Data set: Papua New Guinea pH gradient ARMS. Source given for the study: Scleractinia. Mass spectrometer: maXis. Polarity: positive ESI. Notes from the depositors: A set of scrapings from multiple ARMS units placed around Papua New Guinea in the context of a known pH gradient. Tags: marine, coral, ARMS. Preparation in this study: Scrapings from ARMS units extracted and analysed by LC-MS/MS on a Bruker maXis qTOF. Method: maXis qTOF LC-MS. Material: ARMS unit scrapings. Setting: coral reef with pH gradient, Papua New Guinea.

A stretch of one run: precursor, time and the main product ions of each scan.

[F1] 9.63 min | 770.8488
768.581;6
745.506;7
568.958;7
556.849;8
498.896;14
497.326;8
451.064;7
437.890;7
431.915;7
430.917;47
429.955;7
425.879;6
413.194;8
401.936;6
374.299;7
366.856;8
364.926;13
362.925;56
294.938;22
265.956;6
242.927;7
228.961;6
227.956;12
226.951;100
186.075;7
184.072;16
158.964;13
90.975;9

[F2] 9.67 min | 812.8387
803.851;13
757.482;16
718.861;19
647.871;13
606.493;14
583.878;16
551.308;19
540.886;29
472.900;100
466.386;14
441.293;30
430.918;33
405.929;17
404.918;28
404.818;14
394.301;26
393.296;25
362.928;17
349.222;18
337.930;15
336.923;80
319.003;13
289.099;13
226.950;44
200.953;29
184.101;15
184.079;15
158.965;15

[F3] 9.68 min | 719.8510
717.577;14
649.574;16
610.155;14
597.499;14
551.383;15
534.831;14
514.879;16
498.942;13
472.906;16
466.889;15
448.948;16
430.934;14
379.922;16
378.918;44
362.924;13
312.919;14
311.935;15
310.923;20
295.940;15
270.971;14
259.004;14
235.164;17
226.951;100
202.955;14
200.952;16
184.079;15
174.953;17
158.963;13

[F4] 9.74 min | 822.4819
822.484;100
805.420;10
759.530;10
735.627;12
624.440;12
596.949;12
540.923;15
511.904;9
498.904;12
486.911;11
430.933;14
421.336;13
404.909;26
386.177;12
378.930;19
351.162;12
336.928;30
321.157;15
267.161;10
265.096;10
242.208;9
226.951;54
216.927;12
200.948;9
184.072;15
174.934;11
158.966;12
125.008;10

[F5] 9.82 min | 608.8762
607.376;14
606.870;7
514.902;7
475.278;5
451.253;6
449.268;6
444.321;5
430.914;6
430.838;7
407.039;5
404.908;6
384.252;7
370.964;7
362.928;8
336.926;20
327.966;5
310.933;7
270.979;17
268.940;5
265.964;12
243.934;7
226.952;13
212.094;5
201.956;5
200.953;100
158.966;19
158.018;7
135.006;6

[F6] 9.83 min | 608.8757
540.867;7
498.913;5
430.920;7
362.924;10
344.267;6
337.941;7
336.979;7
336.931;12
334.150;6
325.157;6
311.924;13
310.933;5
304.981;6
270.975;18
269.939;5
268.940;8
265.963;6
243.942;7
242.920;7
233.023;6
227.956;6
226.953;16
218.037;7
211.096;10
202.958;8
200.952;100
158.962;6
135.006;5

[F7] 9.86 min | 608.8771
608.872;11
607.376;19
539.304;12
515.910;12
472.898;31
451.000;14
446.926;10
446.888;11
430.911;13
404.919;33
401.931;12
337.928;12
337.239;11
336.927;100
326.875;11
326.173;16
270.976;34
268.940;10
266.033;12
265.958;13
245.078;11
242.919;11
235.136;14
227.965;10
226.953;29
200.952;79
158.963;21
90.979;11

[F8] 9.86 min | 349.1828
349.183;100
245.165;13

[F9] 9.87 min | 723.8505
721.445;12
685.453;12
676.837;12
625.868;14
586.415;13
584.927;13
566.893;13
557.879;13
540.888;22
518.933;17
498.887;31
478.851;12
454.892;16
447.909;19
430.912;13
404.914;15
396.841;14
362.923;23
354.185;17
318.989;14
314.265;14
312.911;12
310.929;11
245.115;12
227.953;18
226.950;100
225.248;13
158.966;27

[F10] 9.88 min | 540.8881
538.247;11
511.332;10
500.153;9
497.273;10
471.377;11
455.215;12
399.240;10
366.897;10
338.926;9
336.925;11
336.053;11
332.265;11
332.240;9
311.930;14
298.249;13
270.974;9
268.937;12
266.118;10
264.931;11
262.252;11
242.936;24
226.950;22
202.961;9
200.954;100
193.084;9
158.959;21
135.001;15
132.965;9

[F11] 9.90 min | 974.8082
803.830;16
770.525;18
770.376;23
739.206;17
702.965;18
702.861;23
683.816;18
678.871;18
666.848;16
634.904;20
634.870;38
629.100;18
620.548;16
567.902;21
566.883;42
562.176;18
540.878;16
499.911;17
498.912;73
466.538;16
460.915;16
431.922;24
430.915;100
428.904;20
403.922;17
362.930;69
227.954;17
226.953;60

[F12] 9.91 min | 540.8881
507.295;16
393.302;12
393.223;12
379.915;15
378.931;10
362.834;10
342.947;11
336.930;13
331.251;11
321.854;11
298.927;11
289.150;11
282.278;12
277.172;11
270.978;11
265.972;16
255.147;12
252.888;10
226.954;33
224.884;14
202.961;13
201.958;11
200.954;100
184.889;11
158.965;21
142.936;14
135.003;19
129.990;10

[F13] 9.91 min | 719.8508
651.423;17
533.857;15
516.309;15
472.893;18
451.119;18
448.814;15
447.886;18
446.912;16
430.911;42
404.913;24
379.932;27
375.928;19
367.226;15
363.923;29
359.027;17
336.935;32
311.927;26
310.937;22
289.140;15
268.934;16
265.971;18
243.944;29
227.952;19
226.952;100
200.954;50
190.931;15
184.072;16
158.965;39

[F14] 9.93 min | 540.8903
538.553;9
538.391;6
500.296;5
499.282;7
496.511;10
475.370;9
470.247;8
447.896;6
427.356;7
423.247;7
373.223;9
339.169;9
332.255;6
320.868;7
290.940;8
268.954;6
268.853;7
268.311;4
228.944;7
226.956;21
202.236;9
201.950;13
200.953;100
198.992;6
194.997;8
158.965;17
135.007;9
129.988;9

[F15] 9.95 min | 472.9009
471.340;23
471.274;17
430.327;12
413.263;12
371.218;10
334.377;6
316.067;7
298.927;10
270.951;9
266.973;9
245.200;7
242.949;12
226.957;14
203.236;6
201.956;10
200.954;100
199.003;13
198.961;13
172.117;17
165.065;10
158.966;12
140.960;14
135.003;15
129.990;17
123.117;17

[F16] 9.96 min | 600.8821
597.442;16
583.264;18
566.919;15
540.860;21
503.309;16
498.899;18
468.164;14
464.876;18
450.870;13
430.917;57
425.875;17
420.900;14
396.909;34
394.890;13
363.927;13
362.931;31
337.935;13
294.942;22
270.974;13
263.127;14
261.921;16
245.075;12
243.132;12
242.937;13
227.953;24
226.952;100
200.959;16
158.965;16

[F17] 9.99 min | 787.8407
744.848;12
729.535;14
729.476;12
728.472;12
719.453;12
651.858;14
603.473;13
582.890;13
566.894;12
505.235;12
485.796;13
456.830;17
447.906;19
438.864;15
430.926;20
430.915;14
430.901;14
414.258;12
383.024;13
379.913;25
378.915;36
362.930;17
336.923;14
294.948;20
242.931;13
226.952;100
158.963;14
90.975;16

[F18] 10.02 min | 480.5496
480.549;100
478.520;6
478.324;6
478.219;7
478.154;5
477.336;8
475.881;5
442.825;6
442.335;5
439.335;9
413.185;7
410.221;6
370.148;7
344.222;5
344.137;9
336.921;5
305.242;10
302.235;10
296.142;9
296.118;7
270.312;10
263.207;6
250.154;7
242.307;6
228.269;9
226.952;7
200.954;8
140.075;10

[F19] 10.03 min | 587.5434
587.547;100
585.437;14
584.902;10
566.907;10
546.841;10
541.872;9
517.357;9
516.316;9
472.905;14
447.902;9
430.916;9
403.257;9
380.958;9
362.919;12
345.941;8
337.948;8
336.921;13
328.294;8
276.928;8
265.955;8
243.945;15
228.961;9
227.949;10
226.952;24
200.952;9
158.963;12
105.080;8
90.984;10

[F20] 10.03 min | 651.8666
649.421;10
648.552;9
626.879;9
539.050;10
537.351;12
531.329;11
518.866;9
468.886;10
414.266;10
404.931;10
380.961;10
372.245;13
363.208;9
336.923;12
267.958;9
251.125;10
244.931;9
243.943;17
242.941;12
242.917;9
226.949;100
200.954;19
174.952;12
159.970;12
158.962;20
120.086;11
107.968;10
90.977;12

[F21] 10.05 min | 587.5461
587.555;100
585.483;11
585.427;13
584.345;12
540.898;22
519.474;11
472.951;14
469.935;11
454.158;11
453.061;12
404.921;11
385.177;9
381.118;11
370.191;10
367.191;11
362.930;22
336.935;13
325.157;11
318.236;11
298.902;13
294.928;11
268.956;9
265.972;12
245.939;16
227.951;14
226.952;77
200.951;13
129.987;13

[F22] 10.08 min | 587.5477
587.548;100
568.891;9
540.887;10
498.894;10
470.889;10
451.131;12
430.913;11
415.231;10
404.920;19
362.945;12
362.921;19
354.890;14
336.938;18
336.917;11
317.903;11
314.992;9
312.915;10
294.925;11
276.158;11
265.966;10
228.961;19
227.957;9
226.952;22
218.116;12
200.952;19
164.916;11
158.963;16
135.004;12

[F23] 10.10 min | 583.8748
581.381;29
581.343;20
581.285;25
580.417;19
568.473;41
544.448;21
519.320;29
485.257;21
479.466;22
469.258;23
461.346;28
457.235;23
362.932;23
336.926;35
311.102;20
251.122;28
246.904;23
244.949;33
243.940;71
242.925;69
228.955;26
227.972;20
226.950;100
200.949;48
174.948;39
158.962;51
106.948;29
104.991;31

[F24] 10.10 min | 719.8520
717.582;15
717.331;17
676.839;20
676.534;14
540.878;13
527.872;14
472.943;20
469.314;15
434.336;13
423.902;15
404.910;16
394.921;14
379.913;21
378.921;13
362.937;16
362.916;15
336.924;27
333.271;14
311.926;13
310.928;27
281.933;16
243.942;16
242.920;29
226.952;100
216.921;17
200.953;19
174.953;16
158.961;29

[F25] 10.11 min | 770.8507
722.457;5
702.869;12
669.172;4
660.838;5
637.468;5
631.043;4
584.851;6
557.842;4
547.163;5
503.108;5
498.912;11
497.339;5
448.308;5
431.917;5
431.843;5
430.914;47
410.089;5
364.928;6
363.931;8
362.925;52
341.308;5
298.022;4
294.941;22
242.929;5
226.952;100
184.072;6
158.966;13
157.996;4

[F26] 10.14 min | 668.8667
604.403;12
597.121;10
572.833;10
566.879;22
533.208;11
533.084;13
498.905;16
466.937;15
430.914;45
428.339;10
423.181;10
404.362;10
398.946;14
395.859;13
394.893;11
393.285;12
363.919;10
362.926;39
336.921;10
327.905;10
311.938;11
303.136;9
294.952;12
265.959;14
259.931;10
227.963;10
226.951;100
158.964;12

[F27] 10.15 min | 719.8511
717.363;16
530.885;14
504.202;14
477.333;13
472.894;28
469.928;21
449.324;14
443.916;14
420.883;15
404.906;17
398.894;16
376.934;13
366.147;16
362.927;23
349.215;14
336.920;14
323.122;14
311.936;21
311.021;13
294.945;17
270.974;17
242.924;16
227.953;16
226.951;100
200.984;14
200.949;19
158.964;42
90.973;16

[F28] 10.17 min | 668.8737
665.486;14
634.869;17
566.896;28
545.442;12
532.840;12
498.907;24
462.878;11
459.907;15
431.905;13
431.144;11
430.914;27
394.878;12
387.286;11
379.920;13
362.927;46
344.241;11
328.897;17
326.900;16
317.130;13
307.176;11
295.934;16
294.940;11
264.925;14
244.929;12
226.952;100
219.099;13
158.967;15
123.944;16

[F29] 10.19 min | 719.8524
678.864;19
584.340;15
446.901;28
443.923;16
430.933;15
417.257;16
401.952;27
398.269;16
381.957;20
380.990;15
379.918;23
379.116;16
377.208;15
370.064;22
362.943;18
352.891;15
336.934;17
311.919;38
310.928;16
231.062;15
226.953;100
210.091;16
200.955;19
193.084;14
184.071;36
158.966;35
135.001;19
107.966;21

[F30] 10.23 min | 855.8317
853.744;34
853.453;13
852.459;12
838.859;12
651.858;11
634.863;12
608.860;11
584.841;11
530.239;13
517.100;12
514.892;19
498.902;19
485.305;11
466.215;11
447.905;27
446.899;20
430.918;22
430.907;22
405.976;11
379.912;21
362.925;37
301.212;11
283.171;11
270.978;14
226.953;100
200.959;11
184.072;11
158.966;43

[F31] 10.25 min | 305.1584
305.157;100
303.150;19
278.190;21
261.129;5
214.140;24
212.234;13

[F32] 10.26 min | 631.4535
631.454;33
629.619;6
628.581;5
626.831;6
546.416;6
527.384;5
490.881;5
430.864;5
423.314;6
421.893;5
420.892;6
415.272;6
400.876;5
367.283;6
363.923;8
363.160;6
362.926;27
362.660;6
295.086;6
294.940;6
283.185;5
267.979;5
244.957;6
227.959;7
227.003;6
226.953;100
207.093;7
158.966;22

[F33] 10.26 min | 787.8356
727.469;23
640.840;16
577.903;16
514.877;18
514.768;17
488.877;17
473.913;18
451.141;14
449.904;15
443.908;16
430.908;14
425.321;15
401.231;17
393.440;15
379.919;24
378.913;45
362.927;27
353.037;17
336.922;14
311.929;29
310.929;28
310.036;17
270.982;14
243.941;19
226.953;100
200.951;16
191.027;20
158.970;27

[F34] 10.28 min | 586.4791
586.483;100
555.373;11
529.387;9
520.278;11
517.354;9
516.281;9
515.423;15
473.415;9
465.223;8
449.337;12
415.320;10
405.019;8
404.915;9
363.953;12
362.921;9
336.931;9
320.848;8
305.173;10
268.940;11
265.969;18
252.882;10
243.950;12
226.953;50
200.950;9
165.085;10
158.963;41
123.117;9
107.973;12

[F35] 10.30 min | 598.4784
598.478;93
596.376;13
595.380;12
559.536;15
533.428;14
511.355;20
472.908;15
441.930;12
431.909;12
430.910;11
403.850;12
363.941;18
362.921;51
324.935;13
323.154;14
312.317;13
294.952;13
268.940;20
266.982;19
257.817;14
238.967;12
227.957;13
226.950;100
216.924;14
200.953;36
189.043;17
188.797;13
158.966;41

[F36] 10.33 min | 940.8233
938.418;15
906.839;12
862.319;17
805.794;14
803.580;11
802.560;14
768.360;11
703.007;15
702.860;13
673.879;13
668.900;12
650.859;13
566.901;16
540.906;15
499.899;13
498.898;12
434.946;19
432.927;12
431.917;14
430.910;16
426.837;15
362.931;28
353.090;15
299.016;15
270.984;13
242.940;16
226.950;100
158.965;16

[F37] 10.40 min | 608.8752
606.398;20
603.205;9
574.573;10
539.324;11
475.161;9
471.360;9
447.904;9
430.925;12
393.293;10
381.188;8
362.925;10
356.174;9
337.923;8
325.068;8
323.087;10
283.264;13
269.959;10
265.963;22
243.946;11
242.932;14
226.952;58
201.950;12
200.954;100
158.964;30
136.003;11
135.000;22
129.987;15
90.979;14

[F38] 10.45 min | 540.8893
538.603;13
508.295;10
507.277;11
492.576;16
475.812;12
439.920;12
404.362;12
338.934;10
336.929;13
302.187;10
291.901;12
282.324;15
277.102;12
270.982;15
266.963;15
265.966;10
263.085;14
247.124;10
242.853;14
226.959;26
200.953;100
198.989;10
197.976;13
158.962;29
135.000;10
134.021;17
132.984;14
129.988;12

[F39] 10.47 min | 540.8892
539.300;11
471.356;18
425.223;11
407.068;9
382.305;9
362.923;11
337.934;12
336.926;35
334.286;15
310.913;16
294.942;11
272.963;11
271.023;10
270.978;32
268.940;13
266.986;10
265.967;12
226.949;47
201.962;10
200.952;100
200.203;11
198.980;11
198.952;9
197.974;11
174.943;12
158.963;9
142.938;10
132.991;10

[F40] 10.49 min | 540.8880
539.352;15
538.582;17
538.252;12
469.332;12
395.182;15
385.213;14
362.933;15
336.922;13
298.930;21
271.994;17
271.138;16
270.994;18
266.986;10
264.931;14
243.946;12
226.959;41
207.105;18
203.024;16
200.953;100
197.974;20
174.956;25
158.964;31
135.000;42
132.986;11
130.992;15
129.988;14
107.966;27
90.979;15

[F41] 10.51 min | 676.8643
642.452;15
566.903;10
544.362;10
472.900;22
469.917;11
430.903;10
404.990;11
404.913;57
401.960;17
362.931;18
337.936;13
336.929;100
335.221;11
329.875;13
321.168;10
294.945;19
268.947;10
267.968;10
265.961;18
256.965;11
243.942;10
242.921;23
228.946;12
226.951;33
200.954;23
162.051;10
139.144;11
132.988;12

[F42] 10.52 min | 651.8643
649.655;14
649.437;24
604.447;14
587.539;13
571.014;17
545.362;19
533.253;15
472.925;15
451.892;16
446.973;19
430.921;13
423.160;13
404.934;16
379.916;14
378.895;23
362.924;16
336.926;26
328.889;15
312.015;20
310.919;14
288.155;13
265.975;25
244.922;14
243.943;16
242.930;15
226.952;100
200.947;19
158.965;14

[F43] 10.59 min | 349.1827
349.184;100
347.210;13
332.139;10
331.762;5
330.180;8
242.053;12
240.045;8
216.043;12
215.161;6
150.126;15
149.092;11
134.067;13
130.974;4
105.029;14

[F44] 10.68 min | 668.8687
666.584;11
665.557;12
634.875;17
599.816;10
568.890;10
567.910;11
566.880;16
537.909;10
532.885;12
501.791;12
498.897;23
465.922;10
451.879;10
431.916;11
430.917;38
404.910;12
396.869;11
394.906;14
378.945;11
362.924;38
348.259;12
326.889;17
254.031;10
227.965;11
226.951;100
174.942;12
158.964;14
132.993;14

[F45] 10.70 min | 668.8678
643.102;16
634.866;31
592.916;21
566.905;16
498.908;40
495.862;18
465.214;19
464.918;24
432.910;17
430.914;54
427.157;21
400.091;19
363.931;16
362.923;56
336.932;20
333.184;21
330.132;14
328.886;17
294.949;39
270.975;19
258.930;18
258.214;19
243.936;18
227.953;15
226.951;100
216.922;15
200.950;15
158.963;26

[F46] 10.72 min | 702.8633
701.277;3
700.614;4
642.554;3
566.327;3
498.894;3
472.896;3
431.919;3
430.910;14
423.177;3
378.892;3
363.933;3
362.993;3
362.927;20
297.975;3
296.993;3
295.939;4
294.938;28
278.193;3
265.966;3
230.926;3
228.959;3
227.958;10
226.953;100
200.951;3
159.968;3
158.964;10
155.117;3
118.877;4

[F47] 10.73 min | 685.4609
685.464;100
683.603;16
683.421;17
652.851;14
615.102;15
601.452;15
601.413;17
600.431;20
599.439;39
599.321;19
587.840;14
532.880;21
481.172;14
420.892;17
362.926;16
343.891;13
336.946;22
331.255;13
328.922;19
311.938;13
306.956;15
298.924;16
265.969;20
233.182;13
226.956;63
200.950;15
150.129;13
106.949;13

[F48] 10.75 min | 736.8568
734.619;12
702.873;20
689.934;13
648.378;16
635.861;12
634.868;39
612.882;14
600.832;13
598.858;13
598.746;12
563.389;16
530.959;12
498.910;17
494.574;15
465.219;12
464.030;17
431.913;15
430.914;91
395.103;17
380.217;12
362.928;42
311.934;13
294.949;12
288.710;14
234.192;16
226.953;100
179.108;12
158.967;26

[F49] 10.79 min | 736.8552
702.856;15
634.872;10
593.326;10
568.134;10
566.870;15
544.970;12
542.933;10
531.856;9
530.814;10
507.078;9
498.898;22
494.563;9
472.890;17
463.861;12
462.878;10
457.386;11
438.184;10
432.918;10
430.915;19
367.300;10
362.925;48
345.164;9
269.125;11
243.935;10
228.956;12
226.952;100
158.964;11
139.005;10

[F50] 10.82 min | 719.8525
650.258;18
608.897;23
597.334;18
566.898;18
498.877;23
485.173;18
464.896;17
430.908;17
430.280;21
379.927;39
378.903;43
352.902;19
339.032;17
336.930;18
311.933;45
311.003;18
310.930;23
249.180;19
243.945;21
242.925;75
227.962;18
226.952;100
200.953;20
176.975;18
174.937;18
158.964;21
123.044;19
107.009;21

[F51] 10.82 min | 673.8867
671.619;17
671.418;12
660.811;13
629.353;18
607.386;12
607.038;12
570.524;11
434.875;21
404.908;20
401.928;16
378.910;12
375.936;12
375.285;11
362.925;22
352.887;12
336.927;46
323.140;16
310.915;18
294.945;11
265.963;24
264.939;22
245.147;12
243.936;11
242.930;14
227.953;15
226.954;100
200.952;85
158.964;28
